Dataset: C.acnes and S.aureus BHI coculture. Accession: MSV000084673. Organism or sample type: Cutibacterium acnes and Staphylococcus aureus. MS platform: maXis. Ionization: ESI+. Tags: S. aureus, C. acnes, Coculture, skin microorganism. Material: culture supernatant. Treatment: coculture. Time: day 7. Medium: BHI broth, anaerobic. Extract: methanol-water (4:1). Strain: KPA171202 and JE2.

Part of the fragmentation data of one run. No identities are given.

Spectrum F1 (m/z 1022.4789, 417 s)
**Large (over 25%)** 383.1933 397.2076 496.2741 595.3462 924.5015 1022.4821
**Small (up to 25%)** 284.1244 429.2321 497.2789 567.3461 724.3846 825.4274 827.4280 925.5018

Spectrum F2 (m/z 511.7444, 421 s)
**Large (over 25%)** 201.1237 266.1485 284.1214 285.1257 300.1502 312.1541 330.1630 383.1888 397.2076 496.2796
**Small (up to 25%)** 155.0789 183.1139 229.1516 497.2801

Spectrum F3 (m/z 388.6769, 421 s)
**Large (over 25%)** 136.0746 197.1279 203.1013 243.1362
**Small (up to 25%)** 137.0774 159.0770 185.0906 187.0718 198.1307 215.1358 225.1214 226.1231 244.1276 285.1796

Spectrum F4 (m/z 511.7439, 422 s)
**Large (over 25%)** 201.1209 266.1503 284.1242 312.1546 369.2129 397.2093 496.2759
**Small (up to 25%)** 155.0802 197.1287 229.1154 245.1131 256.1288 300.1534 383.1913

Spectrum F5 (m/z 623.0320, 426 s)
**Large (over 25%)** 477.9884 540.0056 558.0172 623.0327
**Small (up to 25%)** 329.9579 331.9538 351.9591 393.9695 413.9757 415.9716 455.9880 457.9839 475.9940 541.0108

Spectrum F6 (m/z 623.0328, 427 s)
**Large (over 25%)** 477.9890 540.0059 558.0175 623.0322
**Small (up to 25%)** 289.9434 331.9537 351.9609 393.9704 413.9768 415.9715 455.9872 457.9821 475.9931 541.0092

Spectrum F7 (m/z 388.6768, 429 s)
**Large (over 25%)** 136.0747 197.1277 203.1013
**Small (up to 25%)** 129.0667 137.0775 159.0757 185.0947 198.1298 204.1039 225.1219 229.1160 276.1341 340.1464 383.1944

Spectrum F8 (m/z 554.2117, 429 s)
**Large (over 25%)** 136.0742 245.1125
**Small (up to 25%)** 148.0577 173.1296 213.0889 215.1384 225.1241 229.1549 230.0873 244.1279 246.1167 247.0829 247.1168 308.1548

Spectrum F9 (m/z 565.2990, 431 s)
**Large (over 25%)** 186.1234 193.0955 221.0892 226.1172 230.1128 446.2019 468.2402
**Small (up to 25%)** 194.0998 213.0893 229.1533 231.1140 284.1237 339.2019 559.2852

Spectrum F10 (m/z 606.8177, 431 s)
**Large (over 25%)** 136.0761 230.1125 337.2222
**Small (up to 25%)** 155.0819 183.1475 211.1423 213.0876 229.1542 231.1147 244.1235 245.1113 245.1344 252.1354 365.2148

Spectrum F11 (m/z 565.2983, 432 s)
**Large (over 25%)** 186.1254 193.0962 221.0926 226.1160 230.1126 284.1248 446.2036 468.2449
**Small (up to 25%)** 194.1013 201.1206 229.1541 243.1399 339.2004 397.2079

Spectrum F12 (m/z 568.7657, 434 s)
**Large (over 25%)** 186.1229 193.0989 201.1220 214.1179 230.1149 244.1294 284.1231 312.1595 397.2115
**Small (up to 25%)** 226.1210 265.1320 285.1266 369.2086 496.2789

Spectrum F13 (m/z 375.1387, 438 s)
**Large (over 25%)** 170.0594
**Small (up to 25%)** 116.0168 165.0576 166.0842 171.0649 188.0697 195.0430 198.0387 200.0451 202.1054 261.0922 263.0952 298.1078 334.0379

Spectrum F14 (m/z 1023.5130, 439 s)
**Large (over 25%)** 1023.5159
**Small (up to 25%)** 244.1274 284.1285 383.1920 383.2200 468.2825 496.2784 497.2766 583.3279 595.3403 724.3790 910.4345 924.5095 925.4889

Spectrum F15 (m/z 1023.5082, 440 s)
**Large (over 25%)** 496.2802 1023.5092
**Small (up to 25%)** 229.1545 244.1313 245.1142 284.1211 383.1916 397.2077 468.2809 497.2785 595.3420 825.4523 924.5044 925.5121

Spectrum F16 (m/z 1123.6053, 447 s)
**Large (over 25%)** 295.1654 344.1819 392.2175 472.2415 511.2907 539.2838 540.2866 583.3263 652.3732 653.3713 780.4286
**Small (up to 25%)** 454.2274 584.3276 781.4349

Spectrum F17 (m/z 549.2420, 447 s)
**Large (over 25%)** 229.1546 374.1820
**Small (up to 25%)** 101.0694 120.0777 227.1073 230.1541 241.0826 244.1255 267.1159 286.1796 289.0944 369.1354 372.1501 501.1886

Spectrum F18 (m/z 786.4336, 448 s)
**Large (over 25%)** 229.1558 786.4369
**Small (up to 25%)** 230.1088 244.1269 245.1202 249.1180 326.1676 340.1622 411.1324 489.1776 494.2420 530.1902 658.3821 769.4037

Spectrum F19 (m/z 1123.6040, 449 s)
**Large (over 25%)** 295.1653 344.1819 392.2164 472.2439 539.2856 540.2885 583.3229 652.3685 653.3752 780.4247
**Small (up to 25%)** 345.1845 393.2220 511.2856 584.3262

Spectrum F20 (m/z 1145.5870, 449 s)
**Large (over 25%)** 1145.5825
**Small (up to 25%)** 148.0546 229.1513 245.1094 344.1817 345.1748 392.2283 540.1797 583.3209 594.3245 653.3748 654.3661 745.3013 823.4003

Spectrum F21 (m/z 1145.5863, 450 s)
**Large (over 25%)** 1145.5884
**Small (up to 25%)** 244.1331 245.1124 247.1206 296.1656 344.1833 392.2266 440.2473 472.2364 473.2460 583.3201 652.3825 653.3986 757.2260

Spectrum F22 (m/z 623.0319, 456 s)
**Large (over 25%)** 477.9881 540.0062 558.0162 623.0321
**Small (up to 25%)** 289.9423 331.9534 351.9600 393.9709 413.9769 415.9716 455.9872 457.9841 475.9947 541.0074

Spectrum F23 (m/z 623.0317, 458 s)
**Large (over 25%)** 393.9707 475.9927 477.9888 540.0060 558.0174 623.0327
**Small (up to 25%)** 289.9439 290.9262 331.9546 351.9608 413.9771 415.9738 455.9879 541.0086

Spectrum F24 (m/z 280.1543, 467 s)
**Large (over 25%)** 120.0795 180.0393 208.0342
**Small (up to 25%)** 103.0560 121.0835 162.0303 164.0450 181.0454 189.0771 209.0433 215.0593 233.0670 234.0728 261.0632

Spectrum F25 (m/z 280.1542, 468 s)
**Large (over 25%)** 120.0799 180.0395 208.0324 233.0680
**Small (up to 25%)** 103.0545 121.0830 134.0325 146.0332 162.0295 164.0454 187.0608 209.0402 235.1252 261.0621

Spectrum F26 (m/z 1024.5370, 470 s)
**Large (over 25%)** 245.1136 295.1660 314.1886 355.1605 373.1730 392.2172 539.2884 540.2887 583.3214 584.3221 652.3710 653.3834
**Small (up to 25%)** 296.1671 511.2930

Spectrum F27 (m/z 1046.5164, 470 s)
**Large (over 25%)** 1046.5292
**Small (up to 25%)** 229.1561 244.1296 244.1713 245.1200 271.1289 314.1650 315.0917 326.2059 440.2468 546.2500 549.4916 647.2432 798.3126

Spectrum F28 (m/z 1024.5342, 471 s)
**Large (over 25%)** 245.1121 295.1657 392.2183 511.2918 539.2867 540.2930 583.3198 652.3694
**Small (up to 25%)** 246.1181 314.1882 342.1829 355.1603 393.2198 584.3307

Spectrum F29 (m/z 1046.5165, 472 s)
**Large (over 25%)** 1046.5183
**Small (up to 25%)** 201.1273 229.1555 244.1290 245.1133 317.2826 373.1662 440.2588 489.2638 499.2798 549.4972 584.3359 599.2704 798.3259

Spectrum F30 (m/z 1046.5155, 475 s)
**Large (over 25%)** 1046.5135
**Small (up to 25%)** 210.1293 245.1134 261.1290 344.1807 350.2072 431.1480 499.2744 534.2542 539.2802 653.2658 849.4105 918.5059 1044.4652

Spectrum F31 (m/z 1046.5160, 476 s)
**Large (over 25%)** 1046.5204
**Small (up to 25%)** 229.1444 244.1358 344.1778 353.1386 361.1575 496.1804 499.2781 509.1749 538.2386 539.3032 560.2792 782.4457 828.4484

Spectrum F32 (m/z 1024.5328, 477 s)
**Large (over 25%)** 245.1138 295.1656 392.2167 511.2913 539.2865 540.2906 583.3228 652.3664
**Small (up to 25%)** 314.1880 373.1711 393.2229 455.2665 653.3752 780.4276

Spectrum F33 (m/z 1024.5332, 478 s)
**Large (over 25%)** 245.1125 295.1662 392.2162 511.2899 539.2877 540.2911 583.3254 652.3719 653.3708 780.4269
**Small (up to 25%)** 314.1881 355.1620 373.1706 584.3196

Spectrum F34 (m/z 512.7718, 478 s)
**Large (over 25%)** 217.1349 245.1156
**Small (up to 25%)** 199.1014 242.1433 246.1186 295.1631 296.1639 342.1761 355.1607 358.2105 359.2127 375.2315 427.2744 455.2622

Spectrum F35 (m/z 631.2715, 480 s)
**Large (over 25%)** 184.0740 229.0973
**Small (up to 25%)** 147.0761 183.0904 188.0699 229.1510 230.0977 241.0839 241.1167 255.1526 258.1071 276.1163 283.1429 328.1578

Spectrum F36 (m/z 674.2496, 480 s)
**Large (over 25%)** 235.0896 332.1446
**Small (up to 25%)** 116.0695 150.0818 185.0911 199.1075 217.0761 229.1555 244.1279 261.1532 267.1732 314.1348 333.1130 333.1500

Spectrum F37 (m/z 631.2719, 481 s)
**Large (over 25%)** 184.0744 229.0965
**Small (up to 25%)** 130.0486 183.0905 188.0751 211.1450 223.0685 229.1507 230.1004 241.0835 255.1459 258.1076 276.1186 283.1396

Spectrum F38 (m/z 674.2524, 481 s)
**Large (over 25%)** 185.0936 235.0907 332.1445
**Small (up to 25%)** 120.0816 157.0981 186.0972 188.0744 229.1213 229.1573 244.1293 245.1122 296.1284 314.1376 333.1467

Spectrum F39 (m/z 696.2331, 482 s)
**Large (over 25%)** 453.1953 567.1884 622.0253 696.2278
**Small (up to 25%)** 225.0831 230.1179 230.1569 244.1264 245.1069 293.1075 324.1473 342.1895 480.1565 568.2327

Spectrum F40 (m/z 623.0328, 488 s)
**Large (over 25%)** 475.9932 477.9888 540.0055 558.0157 623.0327
**Small (up to 25%)** 289.9422 331.9528 351.9597 393.9695 413.9761 415.9708 455.9864 457.9844 541.0093

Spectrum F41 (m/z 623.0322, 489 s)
**Large (over 25%)** 477.9903 540.0063 558.0164 623.0318
**Small (up to 25%)** 289.9436 331.9532 351.9612 353.9556 393.9706 413.9773 415.9719 455.9861 475.9948 541.0082

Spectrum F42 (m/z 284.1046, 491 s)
**Large (over 25%)** 167.0603 185.0711
**Small (up to 25%)** 125.0675 134.0345 141.0530 156.1031 159.0751 181.0425 186.0723 194.1147 194.1553 213.0667 238.0999 239.0973

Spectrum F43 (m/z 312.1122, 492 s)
**Large (over 25%)** 167.0586 185.0706
**Small (up to 25%)** 95.0507 106.0606 113.0963 127.0733 137.0762 153.0693 165.0834 186.0753 194.0444 211.0663 214.0669 266.1383

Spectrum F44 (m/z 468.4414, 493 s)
**Large (over 25%)** 311.2951 368.3534 369.3585 468.4404
**Small (up to 25%)** 102.0927 123.1184 176.0816 181.1052 215.1397 235.0973 278.1074 312.3001 328.3247 394.3669

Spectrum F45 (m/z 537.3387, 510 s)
**Large (over 25%)** 537.3383
**Small (up to 25%)** 147.1192 177.0658 216.0800 256.2664 266.1437 282.2814 291.1369 299.3003 300.0345 309.1137 322.1577 357.1478 496.3272

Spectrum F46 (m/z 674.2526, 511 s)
**Large (over 25%)** 185.0916 332.1452
**Small (up to 25%)** 148.0585 157.0957 163.0697 198.0396 229.1500 235.0938 236.0942 244.0448 311.1571 314.1358 315.1173 333.1468

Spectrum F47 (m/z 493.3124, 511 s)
**Large (over 25%)** 493.3122
**Small (up to 25%)** 120.0800 171.0698 174.0909 200.0969 217.0927 220.1262 226.1195 229.1580 263.0863 333.1811 334.1793 446.3408 447.3530

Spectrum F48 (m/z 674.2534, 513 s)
**Large (over 25%)** 185.0918 235.0915 332.1428
**Small (up to 25%)** 148.0614 157.0977 186.0941 229.1546 236.0940 253.1538 284.1252 314.1292 333.1498 396.2586 440.1668

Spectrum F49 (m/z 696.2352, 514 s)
**Large (over 25%)** 453.1942 567.1885 696.2307
**Small (up to 25%)** 225.0891 244.1362 324.1497 328.1497 354.1244 366.1724 407.2039 454.1929 568.1841 568.2222 622.0391

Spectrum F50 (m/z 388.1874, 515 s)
**Large (over 25%)** 184.0757 225.0427 229.0972 299.0621
**Small (up to 25%)** 130.0628 167.0547 171.0107 183.0892 223.0638 226.0406 266.0675 269.1257 283.0334 285.0119

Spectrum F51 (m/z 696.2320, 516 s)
**Large (over 25%)** 453.1958 696.2321
**Small (up to 25%)** 184.0684 203.1018 257.1083 324.1534 366.1643 454.1953 549.1843 550.1846 567.1909 568.2054 622.0282 694.2683

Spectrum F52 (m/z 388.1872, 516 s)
**Large (over 25%)** 130.0636 184.0750 225.0425 229.0965
**Small (up to 25%)** 146.0611 155.0170 156.0787 171.0120 183.0889 185.0738 188.0696 223.0623 283.0293 299.0570

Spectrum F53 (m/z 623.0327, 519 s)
**Large (over 25%)** 477.9899 540.0060 558.0153 623.0312
**Small (up to 25%)** 289.9413 331.9543 351.9606 393.9707 413.9758 415.9729 455.9870 457.9843 475.9928 541.0096

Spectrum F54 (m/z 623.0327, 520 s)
**Large (over 25%)** 477.9886 540.0068 558.0157 623.0305
**Small (up to 25%)** 289.9438 331.9535 351.9603 393.9702 413.9763 415.9721 455.9868 457.9819 475.9932 541.0069

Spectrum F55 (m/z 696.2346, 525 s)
**Large (over 25%)** 453.1960 696.2347
**Small (up to 25%)** 116.0694 258.1092 306.1399 324.1516 328.1521 345.1920 354.1324 436.1968 480.1671 567.1881 568.1903 568.2201

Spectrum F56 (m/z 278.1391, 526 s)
**Large (over 25%)** 120.0814 149.0230 224.1162
**Small (up to 25%)** 128.0488 130.0671 134.0949 150.0239 155.0862 196.0617 219.0552 223.1115 230.0906 230.1384 251.0781

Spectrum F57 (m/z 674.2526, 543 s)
**Large (over 25%)** 185.0914 235.0938 332.1463
**Small (up to 25%)** 148.0559 158.9751 167.0822 174.9726 229.1530 244.1300 245.0753 315.1237 327.1310 333.1467 385.1461

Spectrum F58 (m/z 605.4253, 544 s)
**Large (over 25%)** 605.4257
**Small (up to 25%)** 166.0864 169.1301 244.1256 255.1489 258.1196 265.1559 299.1142 310.3048 314.1810 333.2086 346.1612 347.1273 498.2621

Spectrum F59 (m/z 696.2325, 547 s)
**Large (over 25%)** 453.1921 567.1955 696.2372
**Small (up to 25%)** 130.0508 213.0756 215.1367 281.2868 282.0729 288.1400 324.1548 454.1835 463.1878 568.1866 694.4847

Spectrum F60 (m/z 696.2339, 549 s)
**Large (over 25%)** 453.1932 567.1934 696.2313
**Small (up to 25%)** 132.0455 166.0861 167.0276 229.1508 246.1263 281.2994 324.1552 454.1998 480.1674 693.4695 694.4772

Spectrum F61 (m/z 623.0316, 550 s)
**Large (over 25%)** 477.9899 540.0056 558.0164 623.0312
**Small (up to 25%)** 289.9437 331.9521 351.9599 393.9696 413.9755 415.9713 455.9882 475.9925 478.9879 541.0067

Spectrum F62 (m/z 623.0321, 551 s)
**Large (over 25%)** 477.9883 540.0051 558.0156 623.0294
**Small (up to 25%)** 289.9429 331.9529 351.9598 393.9707 413.9749 415.9704 455.9865 457.9835 475.9940 541.0092

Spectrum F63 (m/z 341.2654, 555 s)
**Large (over 25%)** 341.2652
**Small (up to 25%)** 109.1013 129.0652 133.0654 138.0929 145.0337 165.0961 204.0737 209.0472 209.0953 213.1106 284.1444 294.1586 339.1799

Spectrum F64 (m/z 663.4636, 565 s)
**Large (over 25%)** 663.4634
**Small (up to 25%)** 119.0861 129.1021 134.1066 136.0613 167.0924 189.1136 201.1310 203.1062 226.1227 230.1639 338.1416 622.0402 661.4362

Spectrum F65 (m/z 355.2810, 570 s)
**Large (over 25%)** 355.2817
**Small (up to 25%)** 95.0859 119.0499 129.0571 133.0709 134.0848 168.1031 213.1592 224.0949 244.1277 257.0575 273.1531 281.1587 353.2038

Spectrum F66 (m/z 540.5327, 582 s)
**Large (over 25%)** 256.2620 282.2795 283.2655 284.2923 311.2930 540.5344
**Small (up to 25%)** 257.2671 261.0712 274.2758 281.2926 285.3010 299.3094 312.3040 356.0723

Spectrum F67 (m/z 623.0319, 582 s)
**Large (over 25%)** 477.9888 540.0063 558.0167 623.0310
**Small (up to 25%)** 289.9442 331.9545 351.9594 353.9565 393.9710 413.9771 415.9733 455.9880 475.9936 541.0078

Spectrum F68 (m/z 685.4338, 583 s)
**Large (over 25%)** 685.4349
**Small (up to 25%)** 120.0811 172.0750 197.1223 215.1420 227.1124 230.1153 244.1293 294.1076 369.2496 383.1743 387.1942 487.1624 497.2736

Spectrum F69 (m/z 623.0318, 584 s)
**Large (over 25%)** 477.9887 540.0067 558.0157 623.0320
**Small (up to 25%)** 289.9437 331.9541 351.9614 393.9702 413.9777 415.9721 455.9865 457.9817 475.9942 541.0084

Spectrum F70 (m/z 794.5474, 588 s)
**Large (over 25%)** 495.2649 496.2670 551.3286 552.3306 607.3906 608.3959 663.4556 664.4543
**Small (up to 25%)** 132.1023 136.0606 439.2020 553.3356 609.3966 665.4612

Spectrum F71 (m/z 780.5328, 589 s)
**Large (over 25%)** 495.2658 551.3278 552.3337 607.3910 608.3945 663.4546 664.4580
**Small (up to 25%)** 116.0716 118.0853 439.2073 481.1854 496.2663 553.3334 609.3984

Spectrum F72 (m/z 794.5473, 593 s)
**Large (over 25%)** 495.2650 551.3276 552.3298 607.3892 608.3951 663.4525 664.4525
**Small (up to 25%)** 132.1010 439.2007 496.2662 497.2661 553.3366 609.3985 665.4642

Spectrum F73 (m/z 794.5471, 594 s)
**Large (over 25%)** 495.2649 551.3277 552.3310 607.3897 608.3915 663.4531 664.4542
**Small (up to 25%)** 132.1013 439.2006 440.2127 496.2671 553.3380 609.3975 665.4567

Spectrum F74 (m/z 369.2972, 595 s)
**Large (over 25%)** 369.2974
**Small (up to 25%)** 128.1116 135.1117 144.0152 175.0928 191.1839 208.0673 256.0501 266.1255 266.9966 279.1700 281.1516 285.1204 367.1465

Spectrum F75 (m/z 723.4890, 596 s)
**Large (over 25%)** 495.2656 551.3268 607.3895 685.4351
**Small (up to 25%)** 439.2055 440.2067 496.2673 552.3314 553.3365 608.3945 609.3988 663.4539 664.4573 686.4366

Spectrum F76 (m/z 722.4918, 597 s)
**Large (over 25%)** 495.2657 496.2690 551.3281 552.3315 607.3913 608.3910 663.4529 685.4367
**Small (up to 25%)** 439.2025 440.2086 497.2741 553.3362 609.3959 664.4572

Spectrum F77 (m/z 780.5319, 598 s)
**Large (over 25%)** 495.2652 551.3265 552.3290 607.3904 608.3910 663.4498 664.4543
**Small (up to 25%)** 118.0852 439.2043 496.2706 497.2728 553.3352 609.3964 665.4698

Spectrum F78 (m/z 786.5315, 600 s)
**Large (over 25%)** 124.0862 125.0793
**Small (up to 25%)** 107.0598 118.0853 123.0937 126.0767 495.2653 496.2675 551.3271 552.3307 607.3897 608.3915 663.4537 664.4562

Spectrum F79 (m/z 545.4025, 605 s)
**Large (over 25%)** 545.4028
**Small (up to 25%)** 194.0603 241.1541 244.1282 245.1389 270.1310 275.1154 276.1272 281.2899 292.0819 295.0761 349.1784 475.9898 494.0095

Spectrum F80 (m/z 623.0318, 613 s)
**Large (over 25%)** 475.9934 477.9897 540.0062 558.0162 623.0311
**Small (up to 25%)** 289.9442 331.9535 351.9599 393.9709 413.9767 415.9739 455.9886 457.9875 541.0087

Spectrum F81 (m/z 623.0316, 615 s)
**Large (over 25%)** 477.9897 540.0064 558.0161 623.0329
**Small (up to 25%)** 289.9424 331.9535 351.9594 393.9700 413.9788 415.9712 455.9864 457.9836 475.9941 541.0111

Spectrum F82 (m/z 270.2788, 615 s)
**Large (over 25%)** 225.1598 270.2803
**Small (up to 25%)** 126.0932 140.1039 148.0853 167.1156 168.1009 169.0841 172.0888 179.1261 207.1490 224.1289 226.1404 254.2470

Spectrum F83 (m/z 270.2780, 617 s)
**Large (over 25%)** 168.1028 207.1474 225.1591 226.1442 226.1621 270.2790
**Small (up to 25%)** 112.0798 130.1199 167.0681 167.1240 224.1289 225.1179 230.1393 254.2558

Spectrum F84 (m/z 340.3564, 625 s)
**Large (over 25%)** 340.3548
**Small (up to 25%)** 97.0578 102.0890 130.1256 146.0577 151.1515 158.1532 169.0879 193.0672 268.1105 279.1670 292.1721 294.1670 338.2831

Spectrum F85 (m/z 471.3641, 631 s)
**Large (over 25%)** 471.3693
**Small (up to 25%)** 110.0562 110.1003 124.0363 132.1032 201.9881 215.1197 216.1199 269.1834 283.1411 291.0669 304.1345 312.1942 452.1432

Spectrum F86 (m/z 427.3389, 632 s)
**Large (over 25%)** 427.3382
**Small (up to 25%)** 121.1031 132.0979 137.0978 169.1275 177.1633 181.0164 193.0576 197.1551 240.1219 244.1597 248.1433 281.1622 385.1808

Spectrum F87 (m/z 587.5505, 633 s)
**Large (over 25%)** 558.0154 587.5466
**Small (up to 25%)** 179.0869 199.0645 215.1225 227.1435 234.1444 245.1143 255.1144 284.1122 297.1501 311.0793 314.1581 475.9935

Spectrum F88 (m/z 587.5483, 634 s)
**Large (over 25%)** 587.5498
**Small (up to 25%)** 155.0778 173.0798 209.0821 212.0760 215.1404 263.1445 286.1746 353.1391 358.1844 360.0695 455.9895 558.0107 559.0262

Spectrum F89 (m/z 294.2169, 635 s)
**Large (over 25%)** 125.0678 221.1649 249.1596 294.2181
**Small (up to 25%)** 134.0950 137.0720 138.0710 158.0611 193.1345 201.0999 222.1684 237.1234 247.1417 250.1622

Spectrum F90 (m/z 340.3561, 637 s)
**Large (over 25%)** 340.3555
**Small (up to 25%)** 129.1045 134.0947 191.1368 194.0798 205.1915 211.1342 225.9877 267.2046 294.1247 312.3410 321.1029 338.2574 338.2879

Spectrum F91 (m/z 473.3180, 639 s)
**Large (over 25%)** 249.0656 305.1303 361.1908 362.1924
**Small (up to 25%)** 132.1021 147.0815 184.0721 198.0820 217.1179 306.1335 417.2567 418.2652 471.3203 471.3764
